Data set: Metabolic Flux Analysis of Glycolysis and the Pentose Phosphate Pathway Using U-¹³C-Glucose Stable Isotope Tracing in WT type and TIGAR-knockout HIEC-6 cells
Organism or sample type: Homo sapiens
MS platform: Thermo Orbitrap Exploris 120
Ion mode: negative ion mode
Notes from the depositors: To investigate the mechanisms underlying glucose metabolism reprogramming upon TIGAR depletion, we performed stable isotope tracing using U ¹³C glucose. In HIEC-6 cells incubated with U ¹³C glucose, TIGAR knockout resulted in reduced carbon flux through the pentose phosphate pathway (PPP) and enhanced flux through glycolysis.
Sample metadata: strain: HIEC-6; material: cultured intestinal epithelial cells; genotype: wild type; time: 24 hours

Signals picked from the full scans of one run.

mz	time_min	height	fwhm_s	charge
115.040	2.16	5.2e5	3	1
201.071	2.16	3.4e5	5	-
295.943	2.16	2.6e5	4	-
135.895	2.16	2.6e5	5	-
715.154	2.16	2.5e5	5	1
739.210	2.16	2.2e5	3	-
238.913	2.17	6.9e5	21	-
136.892	2.17	6.5e5	4	-
103.040	2.17	4.3e5	6	-
168.989	2.17	3.3e5	5	-
118.927	2.17	2.3e5	7	-
141.017	2.17	8.0e5	1	-
527.095	2.17	2.3e5	6	-
158.939	2.18	1.5e6	1	-
159.939	2.19	1.1e6	9	-
316.987	2.19	3.2e5	7	1
204.942	2.20	2.1e5	18	-
168.836	2.20	2.8e5	2	-
163.840	2.21	2.1e5	2	-
165.837	2.21	2.0e5	3	-
141.017	2.21	1.3e6	2	-
170.833	2.21	4.9e5	4	-
304.979	2.21	3.2e5	11	-
212.090	2.23	1.2e6	1	-
411.107	2.23	1.9e5	4	-
412.105	2.24	6.1e5	4	1
317.148	2.24	1.1e6	3	1
100.934	2.25	8.3e5	1	-
364.282	2.25	4.6e5	3	1
308.045	2.25	2.7e5	7	-
482.181	2.25	2.4e5	3	-
160.936	2.26	1.4e6	2	-
158.939	2.26	1.0e6	1	-
203.087	2.26	6.7e5	1	-
134.895	2.26	6.4e5	1	-
243.062	2.26	1.8e6	3	1
388.060	2.26	9.3e5	3	1
267.091	2.26	7.0e5	2	1
188.046	2.26	6.1e5	2	-
153.031	2.26	5.4e5	3	-
307.047	2.26	1.6e6	7	-
115.921	2.26	1.1e6	1	-
246.028	2.26	1.0e6	5	1
531.197	2.26	7.5e5	4	1
209.155	2.26	6.8e5	7	-
483.178	2.26	6.2e5	3	1
299.138	2.26	5.2e5	4	-
114.934	2.26	4.5e5	6	-
131.084	2.26	4.3e5	4	-
293.175	2.26	3.5e5	6	1
359.150	2.26	3.2e5	4	-
215.065	2.27	8.5e5	4	-
265.037	2.27	6.3e5	6	1
247.026	2.27	3.8e5	6	-
684.274	2.27	3.2e5	3	1
118.927	2.27	3.1e5	4	-
447.170	2.27	2.3e5	5	-
377.123	2.27	1.7e6	4	-
448.196	2.27	1.6e6	3	-
353.078	2.27	6.5e5	4	-
381.095	2.27	6.4e5	3	1
265.951	2.27	4.9e5	3	-
697.227	2.27	2.9e5	4	1
293.043	2.27	2.8e5	4	-
436.240	2.27	2.7e5	3	1
696.230	2.27	2.3e5	4	-
601.273	2.27	2.2e5	3	-
504.263	2.27	2.1e5	5	1
236.953	2.27	2.1e5	7	-
267.949	2.27	2.0e5	3	-
313.098	2.28	1.7e6	4	1
100.934	2.28	1.4e6	3	-
115.921	2.28	1.2e6	2	-
317.102	2.28	1.1e6	4	1
202.079	2.28	1.0e6	5	1
117.929	2.28	9.8e5	7	-
249.136	2.28	9.6e5	3	1
203.087	2.28	8.1e5	3	-
379.118	2.28	6.1e5	4	-
262.952	2.28	5.2e5	4	-
263.954	2.28	4.5e5	3	-
265.148	2.28	4.5e5	6	-
240.992	2.28	4.4e5	3	-
450.191	2.28	4.0e5	2	1
298.130	2.28	3.5e5	15	-
224.979	2.28	2.7e5	3	-
236.105	2.28	2.7e5	6	-
336.110	2.28	2.6e5	4	-
612.202	2.28	2.5e5	5	-
192.911	2.28	2.2e5	2	-
222.982	2.28	6.7e5	4	-
306.049	2.28	6.2e5	6	1
530.199	2.28	6.2e5	4	-
288.077	2.28	5.7e5	5	-
365.167	2.28	4.2e5	4	-
146.966	2.28	3.9e5	4	-
201.071	2.28	3.7e5	4	1
202.038	2.28	3.7e5	4	-
122.976	2.28	3.0e5	7	-
343.172	2.28	2.7e5	4	-
